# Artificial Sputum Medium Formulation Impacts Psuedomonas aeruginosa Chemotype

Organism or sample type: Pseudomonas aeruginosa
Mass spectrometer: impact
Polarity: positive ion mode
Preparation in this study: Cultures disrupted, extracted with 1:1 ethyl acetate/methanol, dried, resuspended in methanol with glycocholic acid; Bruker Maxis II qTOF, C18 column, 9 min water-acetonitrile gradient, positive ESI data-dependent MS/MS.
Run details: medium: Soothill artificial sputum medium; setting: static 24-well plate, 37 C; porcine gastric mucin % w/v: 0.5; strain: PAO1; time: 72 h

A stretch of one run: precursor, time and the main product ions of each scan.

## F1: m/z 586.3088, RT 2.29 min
mz,intensity
70.0666,11
86.0974,15
199.1077,46
199.1797,14
227.1021,56
245.0781,13
341.1515,11
360.1390,100
361.1439,15
389.1737,18

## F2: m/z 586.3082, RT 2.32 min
mz,intensity
86.0978,14
199.1062,27
199.1806,12
227.1015,37
228.1063,7
245.0756,14
263.0867,7
360.1397,100
361.1416,21
389.1681,7

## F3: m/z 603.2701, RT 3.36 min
mz,intensity
162.0899,2
227.0584,46
228.0634,3
245.0690,19
246.0728,2
263.0809,2
415.1635,100
416.1674,19
417.1695,4
433.1728,4

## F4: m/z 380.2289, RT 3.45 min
mz,intensity
136.0612,100
137.0644,6
152.0559,19
182.0934,2
228.1009,4
229.0727,3
344.2092,2
348.2030,7
380.2289,10

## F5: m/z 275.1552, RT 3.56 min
mz,intensity
93.0716,7
136.0619,100
137.0636,16
150.0904,8
159.0660,31
172.0741,8
198.0933,9
211.0645,17
233.0655,7
258.1479,10

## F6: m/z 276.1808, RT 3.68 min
mz,intensity
98.9765,21
136.0614,100
175.0639,17
184.1689,23
229.0739,18
258.1509,51
258.2052,29
259.1532,19
260.1675,17
276.1824,29

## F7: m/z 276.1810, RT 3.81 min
mz,intensity
98.9770,8
105.0344,6
136.0614,100
137.0611,6
142.9540,8
154.0670,6
158.0839,5
229.1716,5
258.2030,12
276.1810,30

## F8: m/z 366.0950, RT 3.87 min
mz,intensity
69.0732,11
79.0556,11
136.0618,19
182.0835,9
186.0325,9
236.0947,10
268.1650,10
317.0767,10
346.2378,17
366.0947,100

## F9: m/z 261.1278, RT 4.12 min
mz,intensity
98.9752,100
116.9852,9
158.9953,13
159.0668,71
160.0715,13
172.0755,21
184.0752,14
188.0687,7
242.1535,66
243.1566,12

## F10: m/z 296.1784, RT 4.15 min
mz,intensity
136.0614,100
136.9314,4
137.0638,7
150.1087,6
159.0678,11
210.0920,6
248.1620,5
266.1755,6
284.1846,5
288.1818,5

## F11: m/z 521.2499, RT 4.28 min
mz,intensity
104.0694,4
112.0419,6
160.0603,4
175.0618,7
200.0902,11
228.0894,7
230.1006,4
246.0985,5
276.1588,100
277.1623,18

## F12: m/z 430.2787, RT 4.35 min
mz,intensity
166.1218,9
168.1372,9
172.1321,11
184.1325,26
186.1477,12
210.1472,7
240.1590,12
258.1689,100
259.1731,11
430.2789,45

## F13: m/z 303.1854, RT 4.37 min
mz,intensity
136.0612,100
137.0643,4
151.1114,4
160.9903,6
185.1230,6
194.1539,6
210.1475,5
262.1803,6
280.1890,13
298.1991,11

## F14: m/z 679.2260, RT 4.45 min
mz,intensity
334.1056,2
350.0992,87
351.1024,23
352.1144,100
353.1178,19
354.1208,2

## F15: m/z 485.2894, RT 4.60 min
mz,intensity
158.0805,11
209.1322,12
213.1627,11
227.1424,18
319.2411,24
337.2520,55
338.2536,18
412.2836,100
413.2861,35
430.2941,25

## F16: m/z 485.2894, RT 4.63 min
mz,intensity
209.1326,18
213.1626,12
227.1414,16
319.2425,27
337.2513,51
338.2554,17
412.2834,100
413.2855,46
430.2944,23
470.2872,11

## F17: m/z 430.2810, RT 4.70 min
mz,intensity
155.1075,9
166.1221,9
168.1378,11
172.1324,8
184.1329,27
186.1484,12
240.1591,8
258.1694,100
259.1733,14
430.2796,49

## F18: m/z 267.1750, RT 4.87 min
mz,intensity
93.0712,3
119.0348,3
123.0777,3
136.0616,100
137.0647,5
140.1448,4
144.1044,5
145.1110,11
152.1439,3
162.0773,3

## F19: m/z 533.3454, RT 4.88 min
mz,intensity
136.0611,3
140.1412,2
154.1604,3
208.1686,4
226.1787,15
258.1698,6
288.1942,3
398.2900,100
399.2943,27
400.2941,4

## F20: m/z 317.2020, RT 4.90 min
mz,intensity
93.0707,6
124.0765,5
136.0618,100
152.0560,11
185.1256,5
206.1551,6
252.1990,6
262.1789,8
280.1912,12
298.2033,9

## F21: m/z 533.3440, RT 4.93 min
mz,intensity
132.0677,3
140.1441,6
196.1693,3
226.1803,14
240.1528,3
258.1716,7
398.2906,100
399.2938,27

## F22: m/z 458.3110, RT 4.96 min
mz,intensity
182.1547,12
184.1326,24
212.1638,20
240.1583,15
258.1693,92
259.1741,15
268.1917,18
286.2012,96
287.2063,24
458.3108,100

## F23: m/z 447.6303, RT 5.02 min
mz,intensity
136.0614,10
268.0963,68
269.0999,10
280.0642,18
281.0666,5
298.0757,11
305.0798,100
314.0854,64
316.0858,5
324.0555,6

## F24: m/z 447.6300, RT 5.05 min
mz,intensity
136.0616,7
268.0959,70
269.0992,14
280.0637,23
298.0734,13
305.0803,100
306.0817,9
314.0848,62
316.0837,10
324.0523,8

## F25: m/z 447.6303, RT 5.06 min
mz,intensity
136.0630,7
152.0564,17
268.0963,100
269.0980,17
280.0634,19
298.0740,21
305.0801,96
314.0860,61
315.0898,8
316.0837,9

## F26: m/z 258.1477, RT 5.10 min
mz,intensity
98.9754,38
130.0665,17
158.0599,21
159.0665,26
162.0546,25
175.0629,22
184.0751,65
185.0820,31
198.0903,98
258.1485,100

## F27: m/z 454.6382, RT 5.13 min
mz,intensity
268.0954,91
269.0997,12
276.1601,13
277.1594,11
305.0818,9
312.0880,100
313.0915,8
321.0925,42
356.0811,13
398.0917,22

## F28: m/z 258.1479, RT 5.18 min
mz,intensity
98.9757,100
146.0618,21
158.9948,21
159.0677,15
175.0631,17
184.0764,35
186.0544,16
198.0897,53
199.0952,19
258.1471,56

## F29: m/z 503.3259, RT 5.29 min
mz,intensity
242.1532,3
244.1686,100
245.1719,17
260.1635,76
261.1667,14

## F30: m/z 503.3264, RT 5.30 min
mz,intensity
242.1540,3
244.1685,100
245.1718,16
260.1635,75
261.1666,14

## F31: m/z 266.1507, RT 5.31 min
mz,intensity
159.0661,100
172.0757,21
183.0673,24
184.0760,35
196.0765,28
197.0848,17
198.0880,42
199.1002,20
236.1090,17
266.1513,36

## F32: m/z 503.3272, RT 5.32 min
mz,intensity
242.1531,5
244.1686,100
245.1721,18
260.1635,76
261.1666,16

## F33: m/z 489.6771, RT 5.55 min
mz,intensity
268.0961,23
305.0802,15
314.0857,13
319.0958,33
328.1006,22
333.1112,100
334.1151,10
342.1163,51
343.1194,6
489.6774,10

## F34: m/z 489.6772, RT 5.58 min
mz,intensity
268.0962,23
305.0805,15
314.0858,9
319.0954,32
328.1009,22
333.1111,100
334.1144,7
342.1161,50
343.1203,5
489.6770,10

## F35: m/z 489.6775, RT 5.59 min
mz,intensity
268.0956,26
269.0990,7
305.0797,13
314.0861,11
319.0956,33
328.1018,22
333.1116,100
334.1133,9
342.1167,58
489.6778,10

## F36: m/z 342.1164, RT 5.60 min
mz,intensity
184.2046,12
184.9830,6
186.2206,37
187.2253,7
200.2011,20
268.0975,44
269.0985,15
319.0962,8
322.2145,10
340.3568,100

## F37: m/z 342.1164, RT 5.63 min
mz,intensity
186.2213,34
200.1996,18
202.2142,13
212.1072,14
268.0971,52
269.1001,13
280.0665,8
298.1077,16
313.1263,9
340.3570,100

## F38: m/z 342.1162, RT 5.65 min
mz,intensity
184.2062,14
186.2210,51
187.2241,5
200.2008,29
212.1065,8
268.0954,24
280.0663,5
298.1059,18
313.1360,6
340.3576,100

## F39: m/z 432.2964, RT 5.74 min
mz,intensity
133.0648,11
136.0613,100
137.0648,4
268.0978,4
276.2675,5
368.3158,4
378.2981,4
396.3086,8
414.3233,4
432.2982,23

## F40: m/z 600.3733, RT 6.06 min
mz,intensity
133.0861,9
184.1341,9
222.1494,19
240.1578,91
241.1615,22
258.1687,23
412.2690,7
428.2636,48
429.2676,14
600.3740,100

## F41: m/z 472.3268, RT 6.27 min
mz,intensity
184.1346,15
186.1496,18
226.1805,27
258.1687,74
259.1744,14
272.1838,22
286.2012,26
300.2168,63
412.3192,14
472.3254,100

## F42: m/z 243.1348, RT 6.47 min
mz,intensity
95.0862,12
97.0643,8
98.9761,42
143.0167,14
159.0674,100
160.0721,17
172.0741,17
175.1043,14
199.0985,12
243.1326,13

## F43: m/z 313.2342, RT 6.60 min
mz,intensity
95.0862,16
158.0607,21
159.0679,71
162.0544,14
172.0751,34
175.0608,23
184.0738,20
198.0922,17
268.0965,99
313.2335,100

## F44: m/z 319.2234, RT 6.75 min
mz,intensity
109.0993,7
110.1063,7
120.0418,9
132.1435,6
136.0614,17
143.0836,10
159.1166,9
213.1850,14
277.7440,7
319.2231,100

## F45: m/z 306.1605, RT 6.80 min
mz,intensity
184.0746,11
193.0277,31
194.0331,5
195.0248,11
206.0362,9
208.0339,4
220.0478,5
221.0403,10
304.1458,5
306.1602,100

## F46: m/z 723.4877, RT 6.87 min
mz,intensity
184.0748,3
322.1615,1
324.2321,5
325.2365,3
326.3791,2
350.1443,2
421.2351,1
542.4839,3
666.4852,2
723.4857,100

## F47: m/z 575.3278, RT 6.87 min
mz,intensity
124.0876,7
176.1428,10
186.0348,10
197.1545,6
256.0995,100
257.1017,17
260.1649,20
261.1669,19
279.2344,12
361.1686,10

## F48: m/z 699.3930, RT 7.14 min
mz,intensity
184.0720,58
211.1306,4
315.1045,23
407.2768,30
408.2792,5
503.2435,12
553.3333,15
554.3380,5
697.4177,4
699.3940,100

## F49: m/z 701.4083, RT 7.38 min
mz,intensity
184.0725,57
211.1297,4
315.1043,18
316.1084,3
409.2924,23
410.2954,6
503.2469,10
504.2504,3
555.3501,11
701.4078,100

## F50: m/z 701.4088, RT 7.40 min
mz,intensity
184.0722,94
185.0766,4
315.1043,21
409.2920,29
410.2956,5
503.2455,7
531.2751,3
555.3521,13
556.3544,3
701.4078,100

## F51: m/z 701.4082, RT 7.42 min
mz,intensity
184.0722,72
211.1293,4
315.1041,25
316.1085,3
409.2919,27
410.2960,6
503.2459,7
555.3501,11
556.3554,4
701.4077,100

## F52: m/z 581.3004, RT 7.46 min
mz,intensity
189.1129,5
268.0959,5
268.1679,13
269.1701,3
298.2171,7
371.1740,100
372.1773,31
373.1794,3
535.2596,5
581.2993,16

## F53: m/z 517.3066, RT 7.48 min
mz,intensity
242.1525,12
301.0976,12
313.0964,18
341.1252,11
383.1743,13
385.1930,17
481.2831,100
482.2898,39
499.2947,64
500.2995,18

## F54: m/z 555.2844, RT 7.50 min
mz,intensity
240.1586,1
260.1641,4
294.1483,2
345.1601,10
346.1639,3
384.2759,1
441.2540,1
483.2664,1
553.3353,1
555.2845,100

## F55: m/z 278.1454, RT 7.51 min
mz,intensity
149.0202,5
159.0679,100
173.0841,10
178.0726,5
207.1134,17
216.0976,5
219.1149,8
241.1119,6
242.1348,8
278.1464,6

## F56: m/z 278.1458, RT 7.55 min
mz,intensity
149.0222,15
159.0683,100
173.0841,15
188.1057,7
207.1155,27
227.1105,11
228.1191,11
242.1366,9
264.1309,9
278.1465,17

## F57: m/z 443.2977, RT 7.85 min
mz,intensity
79.0554,5
86.0980,5
135.1129,5
156.1747,5
162.9506,5
242.2110,4
300.2122,5
424.3246,16
425.3247,6
443.2978,100

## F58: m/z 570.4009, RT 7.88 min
mz,intensity
184.1320,10
204.1377,17
222.1478,20
240.1586,87
241.1621,14
258.1685,17
260.1646,15
398.2899,82
399.2929,22
570.3975,100

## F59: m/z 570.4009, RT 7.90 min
mz,intensity
184.1330,11
222.1475,32
240.1581,89
258.1695,38
260.1652,21
286.2005,12
398.2890,52
399.2919,21
428.2662,14
570.3990,100

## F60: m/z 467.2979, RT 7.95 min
mz,intensity
97.0640,6
154.1321,5
155.1398,6
297.1680,8
307.1861,17
308.1922,5
325.1963,35
326.2037,12
465.3188,8
467.2975,100
